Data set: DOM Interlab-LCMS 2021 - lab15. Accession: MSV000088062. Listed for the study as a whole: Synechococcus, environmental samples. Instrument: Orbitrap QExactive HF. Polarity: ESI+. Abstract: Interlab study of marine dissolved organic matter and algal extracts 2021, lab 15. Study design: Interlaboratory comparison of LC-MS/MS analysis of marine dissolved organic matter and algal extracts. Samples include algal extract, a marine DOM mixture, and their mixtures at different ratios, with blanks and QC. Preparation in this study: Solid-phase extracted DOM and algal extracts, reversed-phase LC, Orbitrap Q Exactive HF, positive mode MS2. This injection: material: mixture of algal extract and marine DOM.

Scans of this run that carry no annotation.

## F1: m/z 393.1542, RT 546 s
393.1526 <100>, 137.0458 <10>, 273.1121 <8>, 213.0911 <7>, 333.1331 <7>, 301.1070 <7>,
333.1119 <7>, 303.3378 <6>, 245.1177 <6>, 315.1208 <6>, 227.1069 <6>, 255.1013 <6>,
283.0963 <6>, 361.1868 <6>, 241.1223 <6>, 241.0860 <6>, 231.1022 <6>, 301.1436 <6>,
333.1491 <6>, 217.0863 <5>, 361.1284 <5>, 287.1278 <5>, 305.1175 <5>, 259.0970 <5>,
189.0912 <5>, 229.1225 <5>, 283.1328 <5>, 199.0759 <5>

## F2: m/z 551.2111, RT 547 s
551.2098 <100>, 303.3423 <8>, 519.1895 <6>, 161.0959 <5>, 203.0706 <5>, 211.1120 <4>,
519.1472 <4>, 507.1827 <4>, 177.0919 <4>, 147.0800 <4>, 141.0541 <4>, 321.0760 <4>,
191.0701 <4>, 281.1176 <3>, 181.0860 <3>, 311.0910 <3>, 179.0708 <3>, 173.1325 <3>,
303.3225 <3>, 168.0652 <3>, 309.1127 <3>, 217.0859 <3>, 249.1260 <3>, 171.9097 <3>,
158.9528 <3>, 247.0955 <3>, 137.0605 <3>, 107.0860 <3>

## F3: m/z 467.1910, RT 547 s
467.1890 <100>, 303.3315 <12>, 221.7613 <9>, 213.0912 <7>, 243.0653 <6>, 215.1068 <6>,
241.0855 <6>, 109.0653 <6>, 287.0911 <5>, 357.1324 <5>, 209.0973 <5>, 389.1623 <5>,
375.1619 <5>, 231.1013 <5>, 421.1663 <5>, 225.0909 <5>, 173.0970 <5>, 269.1180 <5>,
257.1176 <4>, 349.1283 <4>, 224.0084 <4>, 251.1063 <4>, 275.1064 <4>, 241.1234 <4>,
187.1127 <4>, 261.1288 <4>, 159.1171 <4>, 82.8772 <4>

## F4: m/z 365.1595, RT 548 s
365.1563 <100>, 305.1169 <20>, 305.1385 <15>, 245.1174 <13>, 333.1331 <13>, 273.1122 <12>,
277.1225 <10>, 305.1016 <10>, 231.1019 <10>, 291.1223 <9>, 287.1277 <9>, 303.3371 <9>,
227.1071 <9>, 291.1020 <9>, 305.1565 <8>, 245.0807 <8>, 337.1448 <8>, 213.0913 <8>,
185.0963 <8>, 199.0752 <7>, 259.1329 <7>, 189.0911 <7>, 217.0862 <7>, 249.1267 <7>,
217.1226 <7>, 227.0701 <7>, 259.0970 <7>, 333.0964 <6>

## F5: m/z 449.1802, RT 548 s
449.1783 <100>, 303.3308 <8>, 227.1065 <6>, 218.1772 <6>, 311.1274 <6>, 389.1591 <5>,
123.0555 <5>, 297.1116 <4>, 255.1019 <4>, 357.1325 <4>, 215.1065 <4>, 269.1169 <4>,
389.1223 <4>, 329.1370 <4>, 399.1441 <4>, 431.1700 <4>, 283.0959 <4>, 283.1318 <4>,
339.1224 <4>, 257.1167 <3>, 371.1484 <3>, 251.1063 <3>, 417.1526 <3>, 241.0858 <3>,
403.1755 <3>, 343.1165 <3>, 279.1010 <3>, 173.0964 <3>

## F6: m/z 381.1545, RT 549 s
381.1525 <100>, 321.1146 <31>, 321.1510 <24>, 293.1173 <16>, 363.1950 <16>, 307.1340 <16>,
349.1476 <14>, 293.1538 <13>, 335.1667 <13>, 275.1071 <12>, 349.1087 <12>, 353.1398 <12>,
279.1021 <11>, 279.1374 <11>, 321.1326 <11>, 201.0910 <11>, 265.1224 <11>, 261.1125 <10>,
303.3355 <10>, 353.1759 <10>, 173.0965 <10>, 321.1855 <10>, 307.0961 <10>, 243.1019 <10>,
261.1277 <10>, 229.0864 <9>, 307.1696 <9>, 261.0920 <9>

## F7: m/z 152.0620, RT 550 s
152.0622 <100>, 110.0604 <2>, 124.0761 <2>, 67.0549 <2>, 124.1201 <2>, 134.0681 <2>,
106.0738 <2>, 72.0521 <1>, 68.0624 <1>, 80.0577 <1>

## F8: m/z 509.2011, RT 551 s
509.1993 <100>, 200.1281 <8>, 303.3414 <6>, 449.1839 <6>, 477.1339 <5>, 491.1971 <5>,
255.1012 <5>, 477.1701 <4>, 313.1418 <4>, 197.0960 <4>, 95.0495 <4>, 187.1121 <4>,
217.0859 <4>, 137.0963 <4>, 297.0764 <4>, 181.1010 <4>, 311.0905 <4>, 109.0651 <4>,
233.1167 <4>, 177.0548 <4>, 285.0745 <3>, 121.0652 <3>, 227.1063 <3>, 283.0967 <3>,
158.9659 <3>, 295.0979 <3>, 369.6775 <3>, 465.2085 <3>

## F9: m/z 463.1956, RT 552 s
463.1940 <100>, 431.1339 <8>, 303.3464 <8>, 325.1428 <6>, 445.1848 <6>, 315.1213 <6>,
189.0907 <6>, 385.1273 <6>, 431.1682 <6>, 325.1077 <6>, 385.1652 <5>, 283.0963 <5>,
329.1380 <5>, 343.1184 <5>, 339.1215 <5>, 297.1487 <5>, 227.1067 <5>, 237.0909 <5>,
357.1342 <5>, 403.1384 <4>, 389.1583 <4>, 267.1012 <4>, 307.1334 <4>, 201.0910 <4>,
269.0817 <4>, 297.1126 <3>, 163.0757 <3>, 269.1169 <3>

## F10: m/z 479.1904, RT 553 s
479.1885 <100>, 303.3370 <5>, 447.1645 <4>, 387.1061 <4>, 341.1377 <4>, 223.1111 <4>,
415.1378 <4>, 181.0861 <4>, 299.0915 <4>, 145.1013 <3>, 309.1123 <3>, 447.1310 <3>,
239.1067 <3>, 165.0549 <3>, 199.0756 <3>, 285.1120 <3>, 295.1326 <3>, 387.1430 <3>,
251.1071 <3>, 167.0706 <3>, 281.1176 <3>, 245.1182 <3>, 127.0389 <3>, 257.1162 <3>,
225.1280 <3>, 145.0651 <3>, 163.0759 <3>, 93.0705 <3>

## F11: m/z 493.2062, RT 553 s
493.2046 <100>, 461.1432 <7>, 475.1940 <6>, 401.1233 <6>, 433.1477 <6>, 121.0653 <5>,
461.1831 <5>, 187.0756 <5>, 475.1574 <5>, 145.0649 <5>, 433.1818 <5>, 243.1019 <5>,
383.1501 <5>, 135.0805 <4>, 201.0912 <4>, 303.3312 <4>, 281.1167 <4>, 269.1168 <4>,
257.1165 <4>, 133.0649 <4>, 235.0960 <4>, 175.0751 <4>, 333.1490 <4>, 309.1109 <4>,
163.0752 <4>, 213.1284 <4>, 95.0498 <4>, 107.0859 <4>

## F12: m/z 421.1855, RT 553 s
421.1838 <100>, 301.1060 <9>, 361.1234 <9>, 255.1012 <8>, 269.1169 <8>, 389.1223 <7>,
241.1223 <7>, 269.0809 <7>, 329.1016 <7>, 219.0376 <7>, 272.1494 <6>, 213.0912 <6>,
389.1613 <6>, 343.1172 <6>, 241.0860 <6>, 227.1071 <6>, 303.3297 <6>, 315.1221 <6>,
283.1332 <6>, 215.1069 <6>, 301.1437 <6>, 329.1379 <6>, 297.1118 <6>, 245.1173 <5>,
371.1490 <5>, 185.0964 <5>, 259.0968 <5>, 283.0966 <5>

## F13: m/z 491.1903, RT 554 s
491.1889 <100>, 459.1660 <8>, 86.0970 <4>, 431.1720 <4>, 339.1232 <3>, 311.1275 <3>,
459.1304 <3>, 325.1065 <3>, 441.1545 <3>, 305.1513 <3>, 371.1493 <3>, 185.1282 <3>,
321.1119 <3>, 381.1320 <3>, 431.1342 <3>, 279.1022 <3>, 303.3340 <3>, 203.1388 <3>,
207.1021 <3>, 153.0549 <3>, 95.0498 <3>, 273.1115 <3>, 127.0392 <3>, 335.1638 <2>,
253.1219 <2>, 161.0961 <2>, 353.1382 <2>, 367.1166 <2>

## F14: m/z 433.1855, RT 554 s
433.1839 <100>, 401.1219 <9>, 373.1253 <9>, 373.1623 <8>, 341.1371 <8>, 415.1750 <8>,
299.1273 <7>, 313.1434 <7>, 295.0969 <6>, 327.1215 <6>, 313.1068 <6>, 281.1172 <6>,
211.1119 <6>, 267.1017 <6>, 401.1602 <5>, 341.1021 <5>, 309.1116 <5>, 303.3296 <5>,
355.1538 <5>, 323.1272 <5>, 345.1321 <5>, 295.1330 <5>, 225.0910 <5>, 355.1169 <4>,
271.0965 <4>, 239.1068 <4>, 241.1224 <4>, 269.1168 <4>

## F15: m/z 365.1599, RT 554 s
365.1571 <100>, 305.1372 <16>, 305.1164 <14>, 245.1166 <13>, 333.1296 <13>, 305.1562 <13>,
273.1117 <11>, 231.1010 <11>, 337.1450 <10>, 287.1265 <10>, 333.2259 <10>, 291.1212 <10>,
291.1372 <9>, 213.0915 <9>, 227.1067 <9>, 303.3438 <9>, 217.7834 <9>, 245.0801 <9>,
277.1216 <8>, 305.1003 <8>, 217.0860 <8>, 263.1060 <8>, 259.0957 <8>, 241.0861 <7>,
255.1021 <7>, 291.1010 <7>, 319.1529 <7>, 185.0957 <7>

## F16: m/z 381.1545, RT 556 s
381.1520 <100>, 321.1156 <21>, 321.1511 <21>, 293.1176 <15>, 307.1343 <14>, 303.3431 <14>,
217.8868 <12>, 353.1383 <12>, 293.1544 <11>, 353.1747 <11>, 349.1272 <10>, 279.1382 <10>,
307.1711 <10>, 265.1217 <10>, 349.1060 <10>, 201.0910 <10>, 261.1273 <9>, 279.1018 <9>,
247.1119 <9>, 243.1015 <9>, 307.0966 <9>, 213.0909 <8>, 349.1438 <8>, 321.1326 <8>,
215.1068 <8>, 335.1644 <8>, 303.1384 <8>, 249.1273 <8>

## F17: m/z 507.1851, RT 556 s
507.1837 <100>, 475.1607 <6>, 463.1937 <4>, 303.3413 <4>, 173.0959 <3>, 397.1279 <3>,
267.1014 <3>, 325.1071 <3>, 147.0808 <3>, 277.0847 <3>, 285.1120 <3>, 309.1115 <3>,
281.1175 <3>, 239.1060 <3>, 195.0800 <3>, 265.1224 <3>, 123.0810 <3>, 125.0599 <3>,
165.0551 <3>, 109.0652 <3>, 241.0849 <3>, 203.0705 <2>, 489.1764 <2>, 233.0813 <2>,
415.1396 <2>, 145.1013 <2>, 207.1014 <2>, 205.1226 <2>

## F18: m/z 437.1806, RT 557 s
437.1785 <100>, 303.3412 <10>, 359.1478 <6>, 245.1168 <6>, 419.1716 <6>, 327.1223 <5>,
243.1021 <5>, 257.1175 <5>, 257.0808 <5>, 267.1015 <4>, 409.1639 <4>, 341.1379 <4>,
215.0705 <4>, 273.1123 <4>, 233.1169 <4>, 317.1376 <4>, 271.1324 <4>, 387.1436 <4>,
345.1331 <4>, 215.1074 <4>, 239.1068 <4>, 377.1399 <3>, 201.0907 <3>, 227.1068 <3>,
281.1169 <3>, 285.1108 <3>, 211.0767 <3>, 409.1967 <3>

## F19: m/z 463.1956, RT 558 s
463.1943 <100>, 303.3341 <10>, 431.1693 <7>, 431.1310 <6>, 325.1072 <6>, 311.1280 <6>,
311.0912 <5>, 403.1764 <5>, 297.1119 <4>, 343.1159 <4>, 329.1011 <4>, 353.1390 <4>,
227.1066 <4>, 215.1070 <4>, 445.1853 <4>, 279.1022 <4>, 189.0913 <4>, 403.1377 <4>,
385.1272 <4>, 269.1175 <4>, 283.0967 <4>, 293.1180 <4>, 255.1014 <4>, 325.1428 <3>,
339.1216 <3>, 217.0865 <3>, 281.1174 <3>, 371.1109 <3>

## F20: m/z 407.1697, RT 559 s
407.1682 <100>, 375.1420 <9>, 255.1017 <8>, 347.1486 <7>, 227.1067 <7>, 269.1177 <6>,
315.1219 <6>, 375.1046 <6>, 347.1118 <6>, 301.1432 <5>, 287.0911 <5>, 311.1276 <5>,
287.1283 <5>, 241.1221 <5>, 329.1378 <5>, 241.0859 <5>, 297.1120 <5>, 273.1118 <5>,
301.1064 <5>, 245.1173 <5>, 389.1594 <5>, 303.3280 <5>, 259.0966 <5>, 269.0812 <4>,
357.1328 <4>, 243.1014 <4>, 215.1063 <4>, 109.0653 <4>

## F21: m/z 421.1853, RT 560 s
421.1836 <100>, 389.1195 <10>, 361.1257 <10>, 361.1628 <10>, 303.3438 <8>, 389.1589 <8>,
301.1067 <7>, 329.1382 <7>, 315.1222 <7>, 403.1748 <7>, 343.1173 <7>, 255.1014 <7>,
343.1542 <6>, 283.1328 <6>, 227.1066 <6>, 311.1278 <6>, 219.0101 <6>, 347.1489 <6>,
213.0910 <5>, 297.1125 <5>, 215.1067 <5>, 287.1272 <5>, 357.0955 <5>, 301.1439 <5>,
199.0755 <5>, 217.0863 <5>, 201.0911 <5>, 189.0915 <4>

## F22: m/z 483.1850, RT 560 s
483.1832 <100>, 303.3375 <24>, 423.1429 <18>, 185.0964 <15>, 335.1287 <15>, 465.1885 <13>,
217.0863 <13>, 451.1786 <13>, 321.1496 <12>, 123.0445 <12>, 317.1550 <12>, 465.2273 <12>,
253.1229 <11>, 161.0963 <11>, 349.1430 <11>, 391.1555 <11>, 465.3100 <11>, 437.1594 <11>,
135.0804 <11>, 151.0754 <10>, 405.1704 <10>, 395.1845 <10>, 167.0703 <10>, 365.8305 <10>,
121.0649 <9>, 221.0811 <9>, 147.0809 <9>, 119.0861 <9>

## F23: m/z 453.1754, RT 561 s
453.1724 <100>, 303.3388 <11>, 393.1690 <7>, 375.1601 <6>, 393.1318 <5>, 361.1270 <5>,
365.1758 <5>, 187.1110 <4>, 301.1049 <4>, 157.1011 <4>, 239.0698 <4>, 333.1503 <4>,
287.1438 <4>, 311.0918 <4>, 159.0807 <4>, 319.1694 <4>, 171.1169 <4>, 245.0813 <4>,
375.1237 <4>, 257.0803 <4>, 209.0959 <4>, 231.1023 <4>, 287.0912 <4>, 305.1183 <4>,
333.1311 <4>, 269.1168 <4>, 161.0956 <4>, 435.1778 <4>

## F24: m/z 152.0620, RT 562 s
152.0621 <100>, 124.0841 <5>, 134.1047 <2>, 108.0892 <2>, 110.0686 <2>, 92.0582 <2>,
124.0758 <2>, 96.0894 <2>, 110.1310 <1>, 110.1050 <1>, 124.1124 <1>, 127.1596 <1>

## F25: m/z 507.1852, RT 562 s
507.1836 <100>, 303.3351 <7>, 475.1569 <5>, 319.1340 <4>, 447.1644 <4>, 177.0910 <3>,
281.1169 <3>, 225.0909 <3>, 489.2137 <3>, 205.0862 <3>, 191.1067 <3>, 165.0911 <3>,
251.0914 <3>, 309.1121 <3>, 251.1065 <3>, 157.1008 <3>, 115.0390 <3>, 489.1774 <3>,
139.0759 <3>, 309.1472 <3>, 345.1302 <3>, 299.1274 <3>, 429.1899 <3>, 283.1318 <3>,
257.1169 <2>, 253.0859 <2>, 355.1551 <2>, 360.9034 <2>

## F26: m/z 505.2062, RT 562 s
505.2043 <100>, 473.1812 <8>, 303.3265 <8>, 473.1439 <7>, 445.1496 <6>, 303.3484 <6>,
427.1746 <5>, 173.0959 <5>, 279.1021 <4>, 239.1064 <4>, 487.1951 <4>, 413.1603 <4>,
461.1791 <4>, 293.1173 <4>, 431.1705 <4>, 455.1701 <4>, 353.0994 <4>, 149.0598 <4>,
297.1120 <4>, 487.1579 <4>, 399.1427 <4>, 353.1380 <4>, 167.0705 <3>, 487.2303 <3>,
427.1394 <3>, 273.1116 <3>, 147.0810 <3>, 311.1643 <3>

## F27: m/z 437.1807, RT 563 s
437.1786 <100>, 303.3437 <10>, 405.1523 <5>, 345.1340 <5>, 285.1121 <5>, 225.0911 <5>,
201.0909 <4>, 257.1172 <4>, 299.1284 <4>, 271.0966 <4>, 215.1069 <4>, 213.0916 <4>,
377.1774 <4>, 229.0864 <4>, 405.1188 <4>, 173.0962 <4>, 267.1012 <4>, 327.1222 <4>,
281.1178 <4>, 239.1063 <3>, 313.1068 <3>, 317.1558 <3>, 247.0970 <3>, 189.0914 <3>,
289.1223 <3>, 303.1388 <3>, 221.1176 <3>, 211.1119 <3>

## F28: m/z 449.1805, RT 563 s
449.1786 <100>, 303.3316 <7>, 219.0902 <5>, 417.1533 <5>, 329.1385 <5>, 311.1281 <5>,
357.1346 <5>, 417.1191 <4>, 357.0962 <4>, 339.1227 <4>, 213.0911 <4>, 269.0808 <4>,
283.0952 <4>, 257.1178 <3>, 297.1128 <3>, 431.1681 <3>, 199.0754 <3>, 273.1122 <3>,
315.1216 <3>, 255.1377 <3>, 241.1221 <3>, 251.1071 <3>, 203.1071 <3>, 269.1175 <3>,
399.1446 <3>, 389.1598 <3>, 239.1064 <3>, 279.1019 <3>

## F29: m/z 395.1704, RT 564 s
395.1680 <100>, 335.1307 <26>, 303.3359 <22>, 335.1667 <19>, 218.1933 <18>, 307.1345 <17>,
349.1432 <15>, 153.0660 <14>, 289.1227 <14>, 363.1929 <14>, 321.1491 <13>, 293.1172 <12>,
363.1224 <12>, 363.1431 <12>, 275.1068 <11>, 187.1116 <11>, 291.1383 <11>, 257.1174 <10>,
307.1688 <10>, 271.0963 <10>, 321.1115 <10>, 243.1019 <10>, 367.1536 <10>, 367.1909 <10>,
335.1107 <10>, 215.1065 <10>, 187.0752 <10>, 285.1128 <10>

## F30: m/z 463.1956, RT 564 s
463.1942 <100>, 385.1655 <7>, 283.0970 <6>, 303.3274 <6>, 431.1720 <6>, 135.0809 <6>,
403.1400 <5>, 303.3485 <5>, 253.1227 <5>, 343.1169 <5>, 255.1022 <5>, 399.1440 <4>,
389.1607 <4>, 339.1223 <4>, 227.1072 <4>, 297.1115 <4>, 311.1268 <4>, 403.1755 <4>,
325.1429 <4>, 225.0914 <4>, 329.1021 <4>, 371.1485 <4>, 431.1350 <4>, 297.1485 <4>,
109.0652 <4>, 445.1503 <4>, 173.0963 <4>, 121.0651 <4>
